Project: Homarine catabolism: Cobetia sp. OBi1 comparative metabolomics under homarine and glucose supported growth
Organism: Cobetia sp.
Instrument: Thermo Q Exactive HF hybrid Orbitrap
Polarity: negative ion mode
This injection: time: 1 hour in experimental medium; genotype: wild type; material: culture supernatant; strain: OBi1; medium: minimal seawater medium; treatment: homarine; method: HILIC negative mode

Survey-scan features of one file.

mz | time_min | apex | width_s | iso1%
250.948 | 16.63 | 4.7e4 | 10 | -
128.034 | 16.65 | 8.0e4 | 26 | -
82.029 | 16.66 | 3.4e5 | 11 | -
108.019 | 16.66 | 2.5e5 | 4 | -
110.035 | 16.66 | 2.3e5 | 11 | -
65.997 | 16.66 | 1.9e5 | 18 | -
139.051 | 16.66 | 1.0e5 | 7 | -
61.027 | 16.66 | 9.0e4 | 21 | -
136.948 | 16.66 | 8.4e4 | 33 | -
96.008 | 16.66 | 7.9e4 | 24 | -
138.030 | 16.66 | 6.5e4 | 10 | -
272.925 | 16.66 | 6.5e4 | 11 | -
164.046 | 16.66 | 6.0e4 | 5 | -
135.030 | 16.66 | 5.1e4 | 19 | -
61.005 | 16.68 | 6.4e4 | 6 | -
140.046 | 16.68 | 6.0e4 | 6 | -
170.028 | 16.71 | 6.3e4 | 10 | -
115.003 | 16.71 | 5.5e4 | 15 | -
115.039 | 16.73 | 1.5e5 | 47 | -
227.117 | 16.73 | 9.7e4 | 50 | -
138.941 | 16.73 | 6.1e4 | 14 | -
102.019 | 16.73 | 4.1e4 | 6 | -
61.002 | 16.74 | 1.8e5 | 13 | -
134.072 | 16.74 | 1.2e5 | 18 | -
188.954 | 16.74 | 7.3e4 | 15 | -
144.975 | 16.74 | 6.2e4 | 15 | -
160.062 | 16.74 | 6.2e4 | 7 | -
96.984 | 16.74 | 5.6e4 | 6 | -
107.038 | 16.74 | 5.4e4 | 9 | -
212.018 | 16.76 | 8.9e4 | 4 | -
69.008 | 16.77 | 1.3e5 | 11 | -
137.046 | 16.77 | 6.8e4 | 11 | -
61.017 | 16.79 | 8.5e4 | 19 | -
72.992 | 16.79 | 6.8e4 | 10 | -
66.009 | 16.80 | 2.8e5 | 11 | -
93.017 | 16.80 | 4.3e4 | 5 | -
235.122 | 16.82 | 6.7e4 | 17 | -
293.177 | 16.82 | 6.5e4 | 6 | -
209.009 | 16.83 | 5.2e4 | 9 | -
118.941 | 16.83 | 3.4e4 | 10 | -
90.009 | 16.85 | 4.1e5 | 7 | -
189.078 | 16.85 | 2.5e5 | 6 | -
175.062 | 16.85 | 2.4e5 | 7 | -
93.008 | 16.85 | 2.3e5 | 7 | -
162.067 | 16.85 | 2.2e5 | 11 | -
116.025 | 16.85 | 2.0e5 | 11 | -
160.051 | 16.85 | 1.9e5 | 7 | -
177.078 | 16.85 | 1.8e5 | 11 | -
173.083 | 16.85 | 1.7e5 | 13 | -
146.035 | 16.85 | 1.5e5 | 14 | -
201.078 | 16.85 | 1.2e5 | 10 | -
190.073 | 16.85 | 1.2e5 | 17 | -
228.089 | 16.85 | 1.2e5 | 10 | -
133.059 | 16.85 | 1.1e5 | 19 | -
184.063 | 16.85 | 1.1e5 | 18 | -
89.013 | 16.85 | 1.0e5 | 7 | -
150.030 | 16.85 | 9.4e4 | 16 | -
135.056 | 16.85 | 9.4e4 | 21 | -
108.039 | 16.85 | 9.4e4 | 14 | -
161.083 | 16.85 | 7.8e4 | 29 | -
61.027 | 16.85 | 7.1e4 | 17 | -
203.094 | 16.85 | 6.8e4 | 8 | -
135.035 | 16.85 | 4.6e4 | 7 | -
61.036 | 16.87 | 7.3e4 | 9 | -
185.010 | 16.87 | 6.0e4 | 26 | -
154.959 | 16.87 | 4.8e4 | 19 | -
196.976 | 16.88 | 1.2e5 | 9 | -
99.008 | 16.88 | 4.9e4 | 9 | -
61.005 | 16.90 | 7.4e4 | 19 | -
224.038 | 16.91 | 4.9e4 | 12 | -
192.972 | 16.93 | 5.8e4 | 9 | -
280.906 | 16.94 | 8.1e4 | 19 | -
219.175 | 16.94 | 6.3e4 | 14 | -
222.915 | 16.97 | 9.2e4 | 30 | -
122.035 | 16.99 | 4.3e5 | 6 | -
157.051 | 16.99 | 4.1e5 | 4 | -
159.067 | 16.99 | 3.5e5 | 6 | -
133.051 | 16.99 | 2.9e5 | 6 | -
187.062 | 16.99 | 1.9e5 | 4 | -
144.056 | 16.99 | 1.8e5 | 16 | -
133.040 | 16.99 | 1.7e5 | 16 | -
146.072 | 16.99 | 1.7e5 | 10 | -
172.062 | 16.99 | 1.6e5 | 6 | -
96.056 | 16.99 | 1.4e5 | 7 | -
120.019 | 16.99 | 1.1e5 | 9 | -
166.062 | 16.99 | 9.7e4 | 7 | -
203.093 | 17.01 | 7.1e4 | 20 | -
139.937 | 17.05 | 1.4e5 | 20 | -
71.013 | 17.05 | 6.4e4 | 8 | -
173.977 | 17.05 | 5.6e4 | 13 | -
61.027 | 17.07 | 7.5e4 | 7 | -
122.967 | 17.07 | 7.0e4 | 10 | -
211.067 | 17.07 | 5.4e4 | 10 | -
124.007 | 17.07 | 4.4e4 | 6 | -
111.937 | 17.08 | 1.1e5 | 56 | -
162.960 | 17.08 | 6.5e4 | 7 | -
140.046 | 17.08 | 5.4e4 | 9 | -
109.941 | 17.10 | 2.3e5 | 158 | -
159.067 | 17.10 | 2.2e5 | 12 | -
119.024 | 17.10 | 1.4e5 | 6 | -
184.063 | 17.10 | 8.2e4 | 6 | -
61.005 | 17.10 | 7.2e4 | 9 | -
112.985 | 17.10 | 6.9e4 | 35 | -
210.079 | 17.10 | 6.6e4 | 20 | -
250.948 | 17.10 | 6.4e4 | 10 | -
96.984 | 17.10 | 5.0e4 | 7 | -
120.020 | 17.10 | 4.9e4 | 5 | -
202.073 | 17.11 | 1.2e5 | 14 | -
191.057 | 17.11 | 9.8e4 | 11 | -
166.062 | 17.11 | 7.7e4 | 9 | -
185.083 | 17.11 | 7.4e4 | 9 | -
134.072 | 17.11 | 7.2e4 | 23 | -
161.083 | 17.11 | 6.8e4 | 7 | -
179.057 | 17.11 | 6.4e4 | 8 | -
258.922 | 17.11 | 5.5e4 | 26 | -
82.960 | 17.13 | 5.5e4 | 9 | -
322.919 | 17.13 | 4.9e4 | 7 | -
112.998 | 17.15 | 9.5e4 | 17 | -
212.132 | 17.15 | 8.4e4 | 7 | -
164.082 | 17.15 | 7.5e4 | 8 | -
293.177 | 17.15 | 7.4e4 | 5 | -
142.040 | 17.15 | 4.5e4 | 13 | -
185.010 | 17.16 | 6.5e4 | 27 | -
93.034 | 17.18 | 2.7e5 | 68 | -
61.009 | 17.18 | 1.3e5 | 26 | -
186.933 | 17.18 | 8.0e4 | 51 | -
100.003 | 17.18 | 6.9e4 | 10 | -
174.974 | 17.18 | 5.3e4 | 21 | -
338.896 | 17.18 | 4.8e4 | 6 | -
104.025 | 17.19 | 5.6e4 | 4 | -
191.975 | 17.19 | 4.9e4 | 10 | -
92.024 | 17.21 | 4.1e5 | 6 | -
69.008 | 17.21 | 1.1e5 | 19 | -
112.040 | 17.21 | 7.7e4 | 21 | -
113.024 | 17.21 | 6.1e4 | 16 | -
225.089 | 17.21 | 5.9e4 | 9 | -
152.983 | 17.21 | 5.6e4 | 7 | -
82.029 | 17.22 | 4.1e5 | 5 | -
66.009 | 17.22 | 3.0e5 | 13 | -
76.003 | 17.22 | 1.1e5 | 7 | -
76.987 | 17.22 | 9.5e4 | 7 | -
120.019 | 17.22 | 6.4e4 | 6 | -
61.001 | 17.24 | 2.0e5 | 10 | -
214.934 | 17.24 | 6.5e4 | 31 | -
94.004 | 17.24 | 6.5e4 | 7 | -
122.967 | 17.24 | 6.1e4 | 8 | -
61.027 | 17.25 | 9.1e4 | 11 | -
61.036 | 17.25 | 8.7e4 | 20 | -
71.013 | 17.25 | 5.1e4 | 7 | -
228.051 | 17.25 | 4.9e4 | 7 | -
214.081 | 17.27 | 4.2e5 | 8 | -
89.013 | 17.27 | 7.3e4 | 7 | -
270.993 | 17.29 | 1.2e5 | 11 | -
127.050 | 17.29 | 5.7e4 | 8 | -
225.004 | 17.30 | 7.7e4 | 11 | -
135.035 | 17.30 | 6.9e4 | 19 | -
142.962 | 17.30 | 5.4e4 | 11 | -
157.087 | 17.32 | 6.1e4 | 15 | -
173.977 | 17.32 | 5.4e4 | 6 | -
304.921 | 17.32 | 5.1e4 | 4 | -
112.998 | 17.35 | 1.2e5 | 6 | -
237.125 | 17.35 | 6.1e4 | 12 | -
205.997 | 17.36 | 9.0e4 | 10 | -
123.985 | 17.38 | 4.9e4 | 13 | -
123.918 | 17.38 | 4.8e4 | 5 | -
61.027 | 17.39 | 7.9e4 | 10 | -
172.970 | 17.39 | 7.3e4 | 82 | -
133.059 | 17.39 | 5.9e4 | 9 | -
72.992 | 17.41 | 7.6e4 | 11 | -
152.983 | 17.43 | 6.4e4 | 8 | -
219.175 | 17.43 | 6.3e4 | 13 | -
172.958 | 17.44 | 2.3e5 | 144 | -
280.906 | 17.44 | 9.3e4 | 24 | -
119.061 | 17.46 | 5.4e4 | 7 | -
124.008 | 17.46 | 4.2e4 | 8 | -
227.115 | 17.47 | 9.9e4 | 10 | -
61.027 | 17.47 | 9.0e4 | 5 | -
222.915 | 17.47 | 5.6e4 | 8 | -
61.002 | 17.49 | 9.9e4 | 7 | -
115.076 | 17.50 | 2.7e5 | 78 | -
159.011 | 17.50 | 8.2e4 | 22 | -
123.019 | 17.52 | 6.2e4 | 9 | -
127.050 | 17.52 | 5.8e4 | 7 | -
144.975 | 17.52 | 5.8e4 | 20 | -
143.071 | 17.55 | 7.4e4 | 106 | -
277.072 | 17.55 | 6.6e4 | 8 | -
162.960 | 17.57 | 6.7e4 | 11 | -
130.040 | 17.60 | 3.7e5 | 6 | -
157.051 | 17.60 | 3.3e5 | 6 | -
90.009 | 17.60 | 2.4e5 | 8 | -
166.062 | 17.60 | 1.1e5 | 33 | -
228.089 | 17.60 | 1.1e5 | 20 | -
138.030 | 17.60 | 1.0e5 | 16 | -
76.987 | 17.60 | 8.7e4 | 13 | -
89.013 | 17.60 | 7.3e4 | 7 | -
192.972 | 17.60 | 6.9e4 | 17 | -
122.967 | 17.60 | 5.7e4 | 12 | -
92.033 | 17.60 | 5.7e4 | 7 | -
152.035 | 17.61 | 7.1e4 | 47 | -
134.960 | 17.61 | 5.7e4 | 15 | -
